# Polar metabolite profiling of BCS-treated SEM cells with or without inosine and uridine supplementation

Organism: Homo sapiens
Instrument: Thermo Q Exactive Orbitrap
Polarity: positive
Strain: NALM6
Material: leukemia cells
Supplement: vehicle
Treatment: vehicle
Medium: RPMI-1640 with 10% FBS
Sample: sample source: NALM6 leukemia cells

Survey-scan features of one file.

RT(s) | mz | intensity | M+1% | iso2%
934 | 617.947 | 1.1e5 | - | -
934 | 233.077 | 6.1e4 | - | -
935 | 798.997 | 1.8e5 | 42 | 25
935 | 116.045 | 1.3e5 | - | -
937 | 712.219 | 5.3e4 | - | -
938 | 705.937 | 5.9e4 | - | -
940 | 993.907 | 6.4e4 | - | -
940 | 803.953 | 5.3e4 | - | -
941 | 120.066 | 2.5e5 | - | -
941 | 134.056 | 1.3e5 | - | -
941 | 230.027 | 5.4e4 | - | -
945 | 119.086 | 2.0e5 | - | -
946 | 396.915 | 5.9e4 | - | -
949 | 114.066 | 6.4e4 | - | -
953 | 618.323 | 5.5e4 | - | -
956 | 232.043 | 1.1e5 | - | -
958 | 232.093 | 8.5e4 | - | -
959 | 827.755 | 5.6e4 | 84 | -
962 | 244.023 | 5.8e4 | - | -
966 | 712.219 | 7.4e4 | - | -
968 | 176.103 | 9.7e4 | - | -
968 | 294.115 | 5.5e4 | - | -
973 | 277.179 | 7.6e4 | - | -
973 | 706.225 | 7.0e4 | - | -
974 | 104.071 | 4.8e5 | - | -
974 | 706.081 | 9.4e4 | - | -
978 | 710.649 | 6.9e4 | - | -
979 | 214.099 | 5.3e4 | - | -
982 | 621.819 | 6.1e4 | - | -
986 | 164.103 | 1.1e5 | - | -
986 | 706.368 | 6.0e4 | - | -
990 | 993.707 | 5.6e4 | - | -
991 | 224.979 | 7.8e4 | - | -
992 | 119.086 | 1.8e5 | - | -
992 | 261.121 | 8.3e4 | - | -
997 | 180.894 | 6.4e4 | - | -
998 | 351.937 | 8.7e4 | - | -
1002 | 274.994 | 5.6e4 | - | -
1003 | 375.937 | 7.2e4 | - | -
1004 | 163.071 | 7.5e5 | - | -
1008 | 119.086 | 1.9e5 | - | -
1012 | 322.910 | 5.8e4 | - | -
1018 | 166.090 | 5.4e4 | - | -
1020 | 119.086 | 1.8e5 | - | -
1046 | 119.086 | 1.9e5 | - | -
